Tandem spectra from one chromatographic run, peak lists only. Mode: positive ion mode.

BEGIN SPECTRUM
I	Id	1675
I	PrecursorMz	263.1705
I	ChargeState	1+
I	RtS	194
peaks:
71.098 = 13
101.009 = 56
104.993 = 32
119.019 = 919
119.961 = 18
137.030 = 577
143.030 = 20
143.056 = 30
160.046 = 27
161.040 = 299
161.066 = 999
179.052 = 165
179.076 = 791
184.082 = 21
190.878 = 16
203.113 = 57
221.124 = 31
END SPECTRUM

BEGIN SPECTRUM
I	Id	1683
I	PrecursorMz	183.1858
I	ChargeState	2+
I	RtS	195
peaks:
55.853 = 24
56.374 = 25
57.071 = 33
71.086 = 133
77.983 = 23
79.838 = 24
84.081 = 34
86.097 = 129
95.884 = 25
100.113 = 156
104.186 = 22
110.994 = 26
114.300 = 26
142.035 = 60
160.046 = 205
165.883 = 29
178.056 = 95
183.186 = 999
END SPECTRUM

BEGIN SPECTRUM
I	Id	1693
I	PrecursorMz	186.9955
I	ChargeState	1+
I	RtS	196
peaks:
104.993 = 999
121.994 = 544
140.004 = 509
END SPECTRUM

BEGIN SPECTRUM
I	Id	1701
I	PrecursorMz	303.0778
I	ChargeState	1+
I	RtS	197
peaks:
59.361 = 682
81.936 = 698
200.363 = 999
230.003 = 725
240.226 = 812
END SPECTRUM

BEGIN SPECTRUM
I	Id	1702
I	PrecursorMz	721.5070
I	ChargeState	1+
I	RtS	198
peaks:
59.061 = 999
90.987 = 334
138.174 = 270
230.756 = 300
271.938 = 321
399.402 = 334
END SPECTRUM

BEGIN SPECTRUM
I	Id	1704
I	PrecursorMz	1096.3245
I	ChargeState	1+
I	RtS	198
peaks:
90.861 = 686
127.836 = 722
519.092 = 746
526.021 = 871
534.063 = 999
END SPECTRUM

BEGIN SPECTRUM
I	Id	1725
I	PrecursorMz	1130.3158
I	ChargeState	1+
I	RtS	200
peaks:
86.038 = 798
91.058 = 950
138.019 = 810
168.207 = 754
267.705 = 797
661.273 = 807
687.205 = 999
866.402 = 900
END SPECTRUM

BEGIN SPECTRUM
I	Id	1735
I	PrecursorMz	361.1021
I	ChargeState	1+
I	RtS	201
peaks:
53.893 = 103
55.935 = 122
98.975 = 162
100.851 = 158
165.981 = 134
208.885 = 146
223.755 = 138
258.996 = 191
277.007 = 999
END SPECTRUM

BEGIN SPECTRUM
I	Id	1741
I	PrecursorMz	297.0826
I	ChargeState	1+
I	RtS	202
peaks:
91.058 = 355
151.961 = 115
176.070 = 116
225.044 = 147
233.158 = 163
256.264 = 403
267.000 = 222
281.052 = 321
283.030 = 999
END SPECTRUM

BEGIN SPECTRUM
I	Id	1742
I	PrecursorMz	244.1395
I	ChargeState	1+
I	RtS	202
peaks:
89.898 = 17
101.009 = 117
101.950 = 26
119.019 = 999
124.025 = 21
137.030 = 688
142.035 = 615
160.046 = 384
161.040 = 110
161.066 = 853
179.052 = 68
179.076 = 788
184.082 = 44
202.092 = 28
203.113 = 25
END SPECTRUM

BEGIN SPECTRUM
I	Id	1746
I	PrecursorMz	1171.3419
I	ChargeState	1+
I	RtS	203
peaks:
138.876 = 853
167.879 = 818
626.313 = 957
664.214 = 830
866.548 = 921
1011.236 = 999
END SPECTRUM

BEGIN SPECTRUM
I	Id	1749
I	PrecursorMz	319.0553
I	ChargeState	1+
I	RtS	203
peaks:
59.752 = 766
70.926 = 781
101.451 = 917
117.828 = 904
125.943 = 924
133.449 = 847
204.191 = 919
219.307 = 999
316.534 = 942
END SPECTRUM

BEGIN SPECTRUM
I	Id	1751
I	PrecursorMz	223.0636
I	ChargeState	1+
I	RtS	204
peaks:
55.818 = 105
79.483 = 128
97.983 = 134
120.477 = 116
120.979 = 150
144.602 = 134
181.669 = 122
223.064 = 999
END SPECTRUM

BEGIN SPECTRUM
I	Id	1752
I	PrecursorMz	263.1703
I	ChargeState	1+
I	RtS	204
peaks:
59.025 = 16
62.034 = 16
79.892 = 19
99.008 = 20
101.009 = 57
101.950 = 20
104.993 = 20
119.019 = 890
137.030 = 623
143.056 = 31
160.046 = 51
161.040 = 298
161.066 = 999
178.056 = 22
179.052 = 222
179.076 = 857
203.113 = 78
221.123 = 27
END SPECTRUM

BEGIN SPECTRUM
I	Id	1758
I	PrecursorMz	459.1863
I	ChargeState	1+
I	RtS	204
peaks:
56.682 = 774
62.320 = 820
90.111 = 999
95.253 = 828
109.282 = 974
118.795 = 998
317.366 = 957
355.278 = 918
END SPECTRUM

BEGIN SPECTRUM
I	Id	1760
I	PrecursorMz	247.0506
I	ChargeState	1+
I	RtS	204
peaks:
104.993 = 484
121.994 = 569
124.087 = 541
140.004 = 685
163.020 = 505
172.027 = 261
182.026 = 716
182.052 = 402
205.969 = 322
205.988 = 999
END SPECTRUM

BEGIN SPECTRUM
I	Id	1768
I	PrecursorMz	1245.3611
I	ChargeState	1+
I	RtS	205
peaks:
104.440 = 867
151.338 = 929
160.351 = 978
167.601 = 999
510.211 = 952
532.039 = 954
END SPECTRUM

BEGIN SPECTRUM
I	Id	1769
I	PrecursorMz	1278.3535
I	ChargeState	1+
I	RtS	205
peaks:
91.128 = 521
162.018 = 614
167.055 = 770
239.096 = 999
299.064 = 779
465.320 = 782
533.999 = 624
END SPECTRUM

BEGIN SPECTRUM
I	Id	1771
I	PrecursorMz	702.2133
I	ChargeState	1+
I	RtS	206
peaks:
71.948 = 675
86.118 = 773
92.901 = 654
121.109 = 756
325.343 = 830
602.564 = 840
638.905 = 999
653.901 = 856
END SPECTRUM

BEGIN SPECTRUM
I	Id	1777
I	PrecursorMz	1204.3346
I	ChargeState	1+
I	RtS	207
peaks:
89.926 = 878
124.946 = 999
130.818 = 831
135.208 = 947
152.303 = 843
END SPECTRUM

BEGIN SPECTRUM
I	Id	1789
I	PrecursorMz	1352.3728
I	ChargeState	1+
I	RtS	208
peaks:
156.972 = 584
219.806 = 477
239.095 = 921
299.061 = 999
363.372 = 541
377.735 = 631
394.951 = 580
794.751 = 629
879.170 = 598
END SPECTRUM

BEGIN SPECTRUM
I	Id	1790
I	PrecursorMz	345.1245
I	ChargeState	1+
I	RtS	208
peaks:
55.899 = 57
56.393 = 57
75.269 = 60
134.967 = 68
178.624 = 87
194.611 = 64
208.558 = 73
243.472 = 71
261.030 = 999
END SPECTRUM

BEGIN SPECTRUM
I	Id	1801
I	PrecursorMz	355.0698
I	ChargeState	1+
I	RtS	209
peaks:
73.047 = 380
91.058 = 999
222.873 = 219
285.011 = 628
305.097 = 183
355.071 = 239
END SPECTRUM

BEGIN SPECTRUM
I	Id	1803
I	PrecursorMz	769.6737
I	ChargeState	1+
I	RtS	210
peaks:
134.876 = 732
158.077 = 745
165.951 = 750
259.929 = 774
346.326 = 739
600.718 = 766
623.598 = 840
758.985 = 999
END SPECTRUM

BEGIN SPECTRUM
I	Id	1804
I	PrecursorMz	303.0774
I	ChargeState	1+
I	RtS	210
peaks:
53.883 = 863
86.951 = 821
100.236 = 925
295.845 = 999
END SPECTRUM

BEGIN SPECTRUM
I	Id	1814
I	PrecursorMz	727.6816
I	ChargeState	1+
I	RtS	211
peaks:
101.010 = 676
115.869 = 807
171.015 = 999
243.765 = 803
570.491 = 832
END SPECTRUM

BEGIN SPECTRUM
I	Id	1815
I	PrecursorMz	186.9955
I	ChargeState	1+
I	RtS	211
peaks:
69.896 = 202
104.993 = 999
140.005 = 493
163.978 = 229
END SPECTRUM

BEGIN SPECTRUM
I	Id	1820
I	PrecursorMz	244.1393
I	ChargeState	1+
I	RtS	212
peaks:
101.009 = 113
104.889 = 41
119.019 = 999
137.030 = 691
142.035 = 636
160.046 = 310
161.041 = 142
161.066 = 812
179.052 = 45
179.076 = 725
END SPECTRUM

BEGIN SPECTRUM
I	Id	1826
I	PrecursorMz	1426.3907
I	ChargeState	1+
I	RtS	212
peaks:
169.846 = 736
206.176 = 999
245.792 = 844
467.162 = 816
END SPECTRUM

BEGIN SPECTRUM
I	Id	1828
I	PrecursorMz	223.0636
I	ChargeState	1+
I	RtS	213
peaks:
65.007 = 127
93.038 = 127
121.890 = 126
212.071 = 142
223.063 = 999
END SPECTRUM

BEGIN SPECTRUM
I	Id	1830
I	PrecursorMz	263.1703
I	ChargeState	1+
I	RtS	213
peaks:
80.039 = 28
101.009 = 86
119.019 = 999
137.030 = 600
143.056 = 49
160.045 = 63
161.040 = 377
161.066 = 947
179.051 = 235
179.076 = 833
183.814 = 34
186.065 = 30
203.113 = 67
221.123 = 41
END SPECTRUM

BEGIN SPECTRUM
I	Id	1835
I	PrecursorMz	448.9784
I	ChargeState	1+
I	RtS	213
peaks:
59.061 = 919
126.879 = 765
176.177 = 805
181.125 = 772
252.725 = 999
END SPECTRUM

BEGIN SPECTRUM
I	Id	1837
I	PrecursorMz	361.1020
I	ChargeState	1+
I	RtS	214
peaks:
50.818 = 327
71.404 = 314
79.592 = 337
85.536 = 327
87.441 = 306
108.298 = 353
118.282 = 440
125.593 = 411
127.111 = 347
277.008 = 999
END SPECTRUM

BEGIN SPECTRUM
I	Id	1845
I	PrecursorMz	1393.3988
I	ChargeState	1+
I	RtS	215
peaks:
126.493 = 757
150.024 = 816
269.706 = 816
334.491 = 999
776.127 = 903
END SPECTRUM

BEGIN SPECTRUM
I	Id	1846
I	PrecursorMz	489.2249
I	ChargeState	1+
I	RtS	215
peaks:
78.988 = 753
145.941 = 834
473.850 = 807
489.218 = 999
END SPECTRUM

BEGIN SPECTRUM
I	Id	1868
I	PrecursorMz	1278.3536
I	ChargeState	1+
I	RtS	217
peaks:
94.926 = 688
202.923 = 999
267.838 = 768
343.156 = 776
546.700 = 788
686.344 = 799
727.019 = 766
1105.009 = 949
1131.927 = 781
END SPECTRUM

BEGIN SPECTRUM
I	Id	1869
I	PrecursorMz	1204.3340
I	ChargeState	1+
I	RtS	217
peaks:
100.073 = 784
153.148 = 719
186.902 = 696
208.779 = 672
255.765 = 727
672.975 = 934
1018.891 = 882
1118.048 = 826
1202.575 = 999
END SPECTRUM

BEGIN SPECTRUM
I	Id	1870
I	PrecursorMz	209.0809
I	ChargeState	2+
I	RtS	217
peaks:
51.526 = 10
57.034 = 20
59.209 = 12
69.987 = 12
84.017 = 12
86.530 = 11
95.028 = 12
107.050 = 86
111.248 = 12
123.671 = 14
134.220 = 12
135.080 = 999
149.023 = 321
149.044 = 16
167.035 = 17
167.055 = 151
168.274 = 12
223.797 = 13
END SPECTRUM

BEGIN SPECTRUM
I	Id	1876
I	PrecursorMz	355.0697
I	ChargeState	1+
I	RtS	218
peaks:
53.029 = 102
65.021 = 153
91.058 = 999
163.083 = 126
285.010 = 390
355.070 = 215
END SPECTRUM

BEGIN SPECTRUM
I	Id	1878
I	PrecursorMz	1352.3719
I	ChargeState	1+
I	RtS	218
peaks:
95.873 = 819
161.969 = 724
192.094 = 766
325.087 = 893
447.810 = 847
1308.462 = 999
END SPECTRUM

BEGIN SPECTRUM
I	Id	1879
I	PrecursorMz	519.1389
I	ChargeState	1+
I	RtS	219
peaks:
69.878 = 938
71.024 = 846
80.983 = 904
162.834 = 931
216.904 = 999
END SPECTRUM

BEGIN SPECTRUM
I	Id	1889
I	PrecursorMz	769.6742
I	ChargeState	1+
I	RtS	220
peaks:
115.867 = 600
191.834 = 635
229.001 = 999
371.282 = 681
390.786 = 623
537.619 = 635
652.995 = 864
677.044 = 677
724.418 = 763
769.668 = 680
END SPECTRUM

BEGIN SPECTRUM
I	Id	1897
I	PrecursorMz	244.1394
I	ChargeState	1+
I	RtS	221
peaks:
75.998 = 52
83.030 = 71
101.009 = 87
119.019 = 999
137.029 = 543
142.035 = 513
160.045 = 214
161.066 = 839
179.076 = 842
221.955 = 80
END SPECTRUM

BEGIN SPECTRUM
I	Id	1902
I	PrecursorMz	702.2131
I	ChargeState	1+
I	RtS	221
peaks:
50.269 = 593
52.418 = 604
52.864 = 609
55.414 = 564
64.705 = 714
72.687 = 800
73.732 = 648
77.723 = 630
78.545 = 671
106.557 = 679
113.120 = 691
155.712 = 678
164.654 = 652
224.197 = 730
581.219 = 999
END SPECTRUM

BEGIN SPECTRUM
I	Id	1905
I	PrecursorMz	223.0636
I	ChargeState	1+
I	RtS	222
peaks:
66.891 = 171
88.046 = 181
89.055 = 170
223.063 = 999
END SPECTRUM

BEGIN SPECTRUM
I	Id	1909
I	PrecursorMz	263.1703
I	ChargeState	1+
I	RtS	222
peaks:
80.914 = 45
119.019 = 943
137.030 = 644
161.040 = 479
161.066 = 999
179.051 = 275
179.076 = 892
203.113 = 77
END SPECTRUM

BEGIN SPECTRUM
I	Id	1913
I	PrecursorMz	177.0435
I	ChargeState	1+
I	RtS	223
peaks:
64.338 = 826
69.525 = 948
90.523 = 999
107.222 = 977
131.059 = 889
END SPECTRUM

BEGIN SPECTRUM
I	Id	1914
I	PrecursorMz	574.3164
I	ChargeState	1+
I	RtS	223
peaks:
50.255 = 634
64.314 = 640
66.389 = 632
68.472 = 603
68.755 = 677
80.318 = 682
87.524 = 707
116.568 = 851
191.126 = 999
239.434 = 919
515.458 = 862
END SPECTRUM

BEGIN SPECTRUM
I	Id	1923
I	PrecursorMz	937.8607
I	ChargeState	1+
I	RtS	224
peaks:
67.948 = 836
448.791 = 837
507.928 = 999
748.293 = 950
END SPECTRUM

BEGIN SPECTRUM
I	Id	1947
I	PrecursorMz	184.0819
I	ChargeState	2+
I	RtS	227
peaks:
119.019 = 999
137.030 = 721
142.035 = 379
160.046 = 183
161.065 = 61
179.076 = 74
END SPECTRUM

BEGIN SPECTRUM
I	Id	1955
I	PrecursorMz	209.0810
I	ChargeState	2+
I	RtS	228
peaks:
57.034 = 10
75.045 = 14
95.050 = 17
107.050 = 64
135.081 = 999
149.023 = 276
167.034 = 17
167.056 = 103
END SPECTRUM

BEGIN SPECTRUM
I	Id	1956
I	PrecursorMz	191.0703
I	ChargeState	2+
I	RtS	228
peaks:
51.455 = 17
64.208 = 20
76.688 = 24
107.050 = 39
110.842 = 25
121.028 = 23
135.080 = 283
147.081 = 26
149.023 = 999
167.034 = 30
167.055 = 88
END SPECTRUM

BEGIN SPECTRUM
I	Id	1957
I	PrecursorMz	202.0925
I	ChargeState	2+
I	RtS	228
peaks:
65.993 = 62
70.568 = 68
87.174 = 75
91.598 = 77
92.626 = 73
95.018 = 81
118.035 = 89
119.019 = 174
137.029 = 75
142.035 = 301
159.878 = 73
160.045 = 999
163.905 = 99
178.056 = 800
221.978 = 74
END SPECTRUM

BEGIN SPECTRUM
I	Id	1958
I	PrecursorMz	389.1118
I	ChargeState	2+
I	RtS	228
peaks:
65.445 = 796
79.809 = 856
96.703 = 999
102.751 = 886
139.668 = 804
145.838 = 820
367.320 = 892
END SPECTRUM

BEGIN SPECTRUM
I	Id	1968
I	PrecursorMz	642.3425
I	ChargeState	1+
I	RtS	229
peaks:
60.960 = 715
88.890 = 868
102.989 = 833
139.975 = 881
338.009 = 966
610.338 = 999
END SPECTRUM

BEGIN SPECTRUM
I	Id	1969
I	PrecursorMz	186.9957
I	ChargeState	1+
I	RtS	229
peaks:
57.037 = 240
76.895 = 273
104.993 = 999
145.967 = 298
163.977 = 417
END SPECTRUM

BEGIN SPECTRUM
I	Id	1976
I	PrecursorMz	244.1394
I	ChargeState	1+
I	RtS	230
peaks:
119.019 = 999
137.030 = 724
142.035 = 921
160.045 = 341
161.066 = 973
179.076 = 649
END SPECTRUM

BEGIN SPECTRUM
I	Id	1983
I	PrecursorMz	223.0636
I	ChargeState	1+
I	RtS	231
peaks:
63.336 = 222
77.010 = 187
92.161 = 244
177.976 = 211
208.352 = 206
220.699 = 208
223.064 = 999
END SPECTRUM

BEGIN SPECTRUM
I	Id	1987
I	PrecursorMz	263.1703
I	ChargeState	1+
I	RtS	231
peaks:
83.013 = 75
101.009 = 131
119.019 = 999
137.029 = 493
161.041 = 356
161.066 = 872
161.077 = 121
179.052 = 226
179.076 = 793
229.940 = 80
249.810 = 120
END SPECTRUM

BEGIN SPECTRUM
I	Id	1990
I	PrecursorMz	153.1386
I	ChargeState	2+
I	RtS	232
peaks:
51.515 = 11
67.371 = 11
70.571 = 14
79.462 = 13
83.289 = 12
107.005 = 12
110.085 = 20
124.100 = 46
153.139 = 999
165.966 = 16
END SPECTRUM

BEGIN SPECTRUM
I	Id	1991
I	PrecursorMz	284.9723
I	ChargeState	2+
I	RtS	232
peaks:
50.525 = 455
51.902 = 424
69.030 = 524
72.807 = 499
73.855 = 548
80.155 = 576
102.750 = 557
117.018 = 516
135.071 = 578
142.200 = 733
186.713 = 713
227.040 = 999
END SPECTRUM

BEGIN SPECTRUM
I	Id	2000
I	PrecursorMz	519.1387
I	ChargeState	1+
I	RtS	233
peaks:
58.056 = 743
165.843 = 761
214.918 = 750
479.209 = 999
513.750 = 913
515.907 = 947
END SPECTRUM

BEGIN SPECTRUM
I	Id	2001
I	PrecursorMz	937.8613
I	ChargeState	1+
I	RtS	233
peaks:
90.049 = 794
166.045 = 836
174.959 = 873
410.992 = 970
449.765 = 927
480.072 = 897
800.535 = 999
END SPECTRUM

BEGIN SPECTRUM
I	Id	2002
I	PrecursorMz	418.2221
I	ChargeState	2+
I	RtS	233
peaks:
53.234 = 71
66.076 = 70
80.466 = 63
93.912 = 72
99.230 = 80
104.866 = 76
117.055 = 198
135.080 = 326
139.938 = 80
154.647 = 90
191.107 = 999
197.714 = 69
209.116 = 403
251.162 = 97
276.550 = 84
324.095 = 85
END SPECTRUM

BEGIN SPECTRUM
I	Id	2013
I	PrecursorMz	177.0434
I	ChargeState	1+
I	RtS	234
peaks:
53.727 = 715
63.272 = 719
80.315 = 756
96.483 = 741
102.684 = 913
140.038 = 999
END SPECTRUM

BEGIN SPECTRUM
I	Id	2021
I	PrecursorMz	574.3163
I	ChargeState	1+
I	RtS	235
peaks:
91.034 = 745
187.191 = 878
275.144 = 904
379.799 = 999
END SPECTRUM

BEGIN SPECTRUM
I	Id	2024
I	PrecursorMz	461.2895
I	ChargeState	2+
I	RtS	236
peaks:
50.813 = 253
53.606 = 268
54.878 = 303
58.337 = 278
108.705 = 314
114.019 = 344
134.850 = 334
135.080 = 693
209.118 = 999
296.528 = 379
END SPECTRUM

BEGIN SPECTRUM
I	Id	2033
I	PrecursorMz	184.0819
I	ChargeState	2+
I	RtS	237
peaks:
52.489 = 45
54.183 = 54
75.880 = 58
87.539 = 73
92.267 = 57
96.164 = 58
101.009 = 78
119.019 = 999
137.029 = 500
142.035 = 409
144.108 = 70
145.041 = 67
160.045 = 193
161.065 = 116
165.427 = 62
176.759 = 60
END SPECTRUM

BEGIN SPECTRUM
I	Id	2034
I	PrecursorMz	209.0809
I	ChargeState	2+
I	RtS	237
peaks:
95.050 = 13
107.050 = 73
135.080 = 999
149.023 = 230
167.034 = 12
167.055 = 80
END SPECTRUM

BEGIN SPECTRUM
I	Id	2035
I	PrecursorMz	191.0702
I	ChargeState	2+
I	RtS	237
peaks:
57.034 = 24
63.627 = 18
78.289 = 24
94.843 = 21
107.049 = 24
108.919 = 20
135.080 = 245
149.023 = 999
151.704 = 25
167.055 = 110
196.473 = 23
198.962 = 27
END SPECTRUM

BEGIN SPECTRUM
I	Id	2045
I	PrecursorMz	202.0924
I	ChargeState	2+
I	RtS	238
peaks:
52.819 = 64
53.988 = 82
65.565 = 66
74.966 = 69
80.510 = 73
102.092 = 118
119.020 = 96
137.030 = 87
142.036 = 366
160.046 = 999
160.152 = 72
161.041 = 85
167.846 = 69
178.056 = 873
207.823 = 71
END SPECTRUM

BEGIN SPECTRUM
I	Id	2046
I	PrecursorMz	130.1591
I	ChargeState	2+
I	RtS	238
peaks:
57.071 = 17
67.076 = 8
70.832 = 8
74.097 = 28
85.416 = 9
86.097 = 14
88.113 = 441
92.876 = 9
106.636 = 10
115.768 = 10
115.881 = 9
130.159 = 999
END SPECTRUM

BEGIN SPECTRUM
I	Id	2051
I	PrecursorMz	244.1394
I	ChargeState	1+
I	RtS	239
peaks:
104.011 = 90
119.019 = 999
137.030 = 748
142.035 = 649
160.046 = 307
161.043 = 128
161.066 = 988
179.077 = 759
END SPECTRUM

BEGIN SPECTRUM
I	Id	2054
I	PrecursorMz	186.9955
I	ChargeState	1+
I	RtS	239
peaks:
58.166 = 295
63.559 = 260
64.348 = 256
88.472 = 266
89.707 = 264
104.993 = 999
145.967 = 364
163.978 = 438
END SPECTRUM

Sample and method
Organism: Homo sapiens
Instrument: Thermo Scientific Q Exactive Orbitrap
Study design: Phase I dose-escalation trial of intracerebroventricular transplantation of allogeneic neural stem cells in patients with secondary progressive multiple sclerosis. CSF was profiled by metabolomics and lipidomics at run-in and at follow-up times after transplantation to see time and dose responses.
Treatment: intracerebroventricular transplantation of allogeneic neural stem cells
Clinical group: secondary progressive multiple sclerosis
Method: lipidomics positive mode
Material: cerebrospinal fluid
Time: 6 months after transplantation
Project: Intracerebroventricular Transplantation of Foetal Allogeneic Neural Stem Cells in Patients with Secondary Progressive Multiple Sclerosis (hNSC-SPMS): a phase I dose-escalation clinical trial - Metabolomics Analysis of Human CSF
